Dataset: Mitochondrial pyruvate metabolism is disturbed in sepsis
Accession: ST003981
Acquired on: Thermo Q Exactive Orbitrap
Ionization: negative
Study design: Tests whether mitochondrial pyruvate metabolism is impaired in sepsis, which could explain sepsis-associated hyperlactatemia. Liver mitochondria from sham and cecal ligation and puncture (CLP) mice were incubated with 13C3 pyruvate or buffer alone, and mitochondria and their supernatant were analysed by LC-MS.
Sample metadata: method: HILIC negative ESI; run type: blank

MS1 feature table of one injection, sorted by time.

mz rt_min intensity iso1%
172.966 31.40 4.2e5 -
468.352 31.40 3.4e5 -
331.226 31.41 4.1e5 -
393.293 31.42 8.6e5 -
508.375 31.43 3.7e5 -
346.285 31.45 1.3e6 -
433.387 31.45 9.0e5 -
462.333 31.46 8.8e5 28
402.311 31.46 6.4e5 -
611.508 31.48 6.7e5 -
469.437 31.48 6.7e5 35
408.311 31.48 3.9e5 -
518.370 31.48 3.8e5 -
432.384 31.49 3.1e6 -
476.278 31.50 6.3e5 -
369.274 31.52 9.2e5 -
99.009 31.52 8.8e5 -
346.284 31.53 1.3e6 -
326.268 31.54 2.9e6 21
386.289 31.54 1.8e6 24
407.309 31.55 4.5e5 -
338.288 31.55 4.4e5 -
236.971 31.55 3.6e5 -
433.319 31.56 9.4e5 -
430.364 31.57 6.6e5 -
525.427 31.57 4.0e5 -
465.406 31.58 3.7e5 -
332.265 31.58 3.4e5 -
115.923 31.58 3.3e5 -
403.315 31.58 3.2e5 -
457.364 31.59 2.6e6 28
346.284 31.59 1.3e6 -
469.364 31.60 2.3e6 28
414.313 31.60 1.7e6 -
559.423 31.60 3.5e5 -
283.238 31.61 8.3e5 -
212.070 31.61 6.0e5 -
378.336 31.62 5.4e6 25
332.269 31.62 1.8e6 -
424.342 31.62 1.4e6 -
393.293 31.62 8.8e5 -
416.310 31.62 5.3e5 -
578.490 31.65 3.7e6 -
594.485 31.65 6.1e5 -
528.438 31.65 4.4e5 -
346.284 31.66 1.5e6 -
481.401 31.66 1.0e6 -
543.457 31.66 7.0e5 -
267.232 31.66 6.4e5 -
439.354 31.66 3.9e5 -
425.345 31.67 4.1e5 -
706.555 31.67 4.2e5 -
542.454 31.68 2.1e6 -
579.494 31.68 1.4e6 -
627.506 31.68 9.1e5 -
388.305 31.68 3.7e5 -
509.360 31.68 3.2e5 -
414.332 31.69 7.9e5 -
493.409 31.69 5.1e5 -
354.311 31.69 4.9e5 -
536.443 31.70 4.3e5 -
220.206 31.70 3.2e5 -
470.396 31.71 3.8e5 -
628.510 31.72 4.3e5 -
455.384 31.73 6.1e6 25
238.217 31.73 4.8e5 -
413.290 31.73 4.4e5 -
695.311 31.74 3.2e6 41
431.340 31.74 7.3e5 34
407.309 31.74 4.2e5 -
492.405 31.75 1.5e6 -
257.239 31.75 9.9e5 -
102.932 31.75 4.9e5 -
85.030 31.76 9.3e5 -
393.292 31.76 8.4e5 -
118.927 31.78 3.2e5 -
212.070 31.79 6.1e5 -
447.343 31.79 4.4e5 -
197.022 31.79 3.9e5 -
435.335 31.79 3.7e5 -
255.223 31.80 2.6e6 26
113.926 31.80 2.5e6 -
117.919 31.80 1.6e6 -
157.016 31.80 3.3e5 -
465.325 31.81 3.3e5 -
393.292 31.82 7.7e5 -
313.077 31.82 4.4e5 -
652.608 31.82 3.6e5 -
383.255 31.83 8.0e5 -
99.009 31.83 7.1e5 -
213.074 31.83 6.9e5 -
355.294 31.84 4.4e6 19
311.294 31.84 3.1e6 -
337.234 31.84 2.6e6 -
634.578 31.84 1.8e6 36
365.235 31.84 1.6e6 -
314.269 31.84 5.2e5 -
589.504 31.84 5.1e5 55
653.583 31.84 4.9e5 -
509.432 31.84 4.2e5 -
413.373 31.84 4.1e5 -
435.316 31.84 3.5e5 -
131.947 31.84 3.3e5 -
301.237 31.85 1.4e6 24
891.527 31.85 1.1e6 59
651.604 31.85 8.5e5 -
893.654 31.85 5.5e5 67
518.409 31.85 4.7e5 -
117.925 31.85 4.6e5 -
378.274 31.85 4.6e5 -
223.028 31.85 4.3e5 -
316.255 31.85 4.2e5 -
133.014 31.85 3.7e5 -
533.455 31.86 1.4e6 -
141.001 31.86 3.3e5 -
573.324 31.86 3.3e5 -
659.547 31.87 1.3e6 48
239.059 31.87 1.3e6 -
417.284 31.87 1.0e6 -
780.572 31.87 9.6e5 -
445.319 31.87 8.2e5 -
291.208 31.87 6.8e5 -
100.926 31.87 6.0e5 -
611.537 31.87 5.2e5 -
325.183 31.87 4.1e5 -
601.523 31.88 6.7e6 35
315.252 31.88 2.1e6 -
368.246 31.88 8.8e5 -
288.229 31.88 5.1e5 -
504.393 31.88 4.6e5 -
615.539 31.88 3.5e5 -
701.593 31.88 5.1e6 52
258.239 31.88 5.0e5 -
554.491 31.88 3.9e5 -
534.458 31.89 4.7e5 -
183.033 31.89 3.9e5 -
414.357 31.90 9.2e5 -
215.074 31.90 5.0e5 -
110.976 31.91 1.4e6 -
312.297 31.91 7.9e5 -
255.216 31.91 5.4e5 -
255.249 31.91 4.9e5 -
398.290 31.91 3.8e5 -
559.308 31.92 1.3e6 -
530.373 31.92 4.5e5 -
674.396 31.92 4.2e5 -
441.332 31.92 3.9e5 -
265.147 31.92 3.8e5 -
351.219 31.93 1.1e6 -
483.327 31.93 9.5e5 -
268.191 31.93 3.7e5 -
255.226 31.94 4.9e6 -
255.243 31.94 1.1e6 -
558.420 31.94 9.6e5 -
255.245 31.94 8.7e5 -
1014.804 31.94 6.7e5 60
631.347 31.94 3.3e5 -
367.242 31.95 5.9e6 -
116.921 31.95 5.6e6 -
132.923 31.95 4.7e6 -
369.239 31.95 2.0e6 18
101.934 31.95 2.0e6 -
779.569 31.95 1.5e6 -
98.939 31.95 1.0e6 -
99.009 31.95 7.9e5 -
439.283 31.95 6.6e5 -
435.295 31.95 5.2e5 -
560.311 31.95 5.2e5 -
215.032 31.95 4.9e5 -
573.324 31.95 3.8e5 -
774.707 31.95 3.4e5 -
381.258 31.96 2.0e6 22
455.421 31.96 1.4e6 42
128.950 31.96 1.4e6 -
338.237 31.96 6.3e5 -
440.348 31.96 5.4e5 -
255.247 31.97 5.3e5 -
407.310 31.97 5.3e5 -
114.934 31.97 4.8e5 -
541.305 31.97 3.3e5 -
486.391 31.98 7.9e5 -
394.262 31.99 7.3e5 -
703.600 31.99 6.2e5 -
255.254 31.99 4.2e5 -
429.324 31.99 4.0e5 -
425.337 32.00 2.2e6 29
611.161 32.00 3.3e5 -
635.205 32.01 5.0e5 -
173.937 32.01 4.2e5 -
97.931 32.01 3.7e5 -
99.926 32.02 5.2e6 -
439.317 32.02 1.6e6 -
569.510 32.03 4.8e5 -
393.293 32.04 9.4e5 -
552.474 32.04 5.2e5 -
440.320 32.05 4.2e5 -
326.268 32.06 1.4e6 22
99.009 32.06 1.0e6 -
473.359 32.06 7.1e5 -
417.324 32.06 7.0e5 -
